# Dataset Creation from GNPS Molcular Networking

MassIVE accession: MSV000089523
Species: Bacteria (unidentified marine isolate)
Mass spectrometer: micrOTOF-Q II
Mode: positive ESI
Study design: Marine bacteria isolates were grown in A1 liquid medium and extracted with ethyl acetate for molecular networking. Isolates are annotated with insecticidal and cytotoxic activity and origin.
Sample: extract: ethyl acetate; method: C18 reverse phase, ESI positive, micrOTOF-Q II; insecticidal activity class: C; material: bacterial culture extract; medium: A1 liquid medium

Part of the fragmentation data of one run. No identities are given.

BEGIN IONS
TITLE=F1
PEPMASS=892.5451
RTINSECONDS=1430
105.0621 100
603.4591 75
667.3942 74
279.2003 72
405.2483 72
335.2060 68
479.2911 68
429.2317 67
420.2371 65
461.2758 65
464.0877 64
498.3278 62
878.5106 62
330.1936 59
END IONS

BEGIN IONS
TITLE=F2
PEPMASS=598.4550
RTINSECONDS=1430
291.2428 100
581.4247 52
582.4287 31
115.0658 26
369.2392 21
469.0773 20
401.2832 19
331.2727 19
581.5621 19
596.3720 18
564.3479 18
109.1081 16
511.3216 16
583.4223 16
END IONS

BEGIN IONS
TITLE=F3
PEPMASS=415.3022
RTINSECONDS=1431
302.1023 100
272.2096 48
413.2852 44
335.2436 42
271.2013 39
291.2342 35
130.0369 31
350.1560 24
397.3006 22
398.3195 22
107.0770 22
105.0300 20
147.0898 20
365.3043 20
END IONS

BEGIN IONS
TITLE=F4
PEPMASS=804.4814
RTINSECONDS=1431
788.4487 100
787.4684 83
515.2653 67
423.4176 66
145.0560 65
394.3072 64
507.2662 64
314.6649 63
444.1730 62
617.5139 62
105.0655 59
407.1186 56
516.2618 56
558.4493 56
END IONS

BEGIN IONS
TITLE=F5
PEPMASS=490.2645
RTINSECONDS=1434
101.0562 100
287.1534 31
373.1912 20
169.0818 15
473.2315 14
439.3246 9
160.0806 9
273.1301 8
473.3720 7
301.1644 6
155.0706 6
471.3387 6
270.0198 6
355.1617 6
END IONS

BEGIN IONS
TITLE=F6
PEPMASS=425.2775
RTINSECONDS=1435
289.2283 100
307.2378 96
425.2798 19
290.2330 11
271.2137 8
308.2370 8
121.0347 4
END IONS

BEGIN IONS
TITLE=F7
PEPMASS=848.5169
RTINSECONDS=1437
483.2822 100
105.0686 99
355.2262 58
848.5082 58
426.2808 48
465.2641 42
832.4995 40
338.1860 35
106.0743 35
484.2769 34
425.2847 31
466.2692 30
796.5270 29
481.3806 28
END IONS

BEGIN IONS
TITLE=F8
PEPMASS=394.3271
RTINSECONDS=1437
394.3275 100
392.2555 3
109.1044 2
311.1975 2
342.2235 2
117.0654 2
123.1183 2
378.3234 2
145.0894 2
257.1117 2
380.1562 2
326.2443 2
158.0550 2
267.0957 2
END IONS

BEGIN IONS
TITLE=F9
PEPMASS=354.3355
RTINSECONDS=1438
313.2374 100
109.0983 29
135.0767 22
289.1854 22
352.3262 21
270.2869 19
314.2241 19
337.2942 18
280.2308 17
326.2827 17
302.1277 17
311.2036 17
105.0506 17
119.0861 17
END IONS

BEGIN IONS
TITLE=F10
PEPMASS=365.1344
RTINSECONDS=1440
365.1349 100
349.2790 16
348.2816 9
350.2928 4
345.2364 4
363.1489 3
105.0701 3
95.0041 3
135.0759 3
289.2045 3
337.2301 3
328.2672 3
260.0676 3
347.1699 3
END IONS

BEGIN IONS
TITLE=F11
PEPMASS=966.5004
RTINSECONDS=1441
409.1684 100
966.4882 85
101.0567 84
951.4741 81
599.2668 71
309.1178 70
460.2224 67
595.2647 66
581.2442 65
470.2506 62
682.6979 61
949.3999 61
685.3056 60
423.1546 56
END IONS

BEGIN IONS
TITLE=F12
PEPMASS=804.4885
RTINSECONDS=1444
804.4905 100
105.0687 64
392.2986 25
788.4626 21
106.0803 20
683.4309 19
787.4635 16
109.1047 14
670.4086 14
463.2737 13
791.4230 13
351.2126 12
529.3640 12
291.2318 11
END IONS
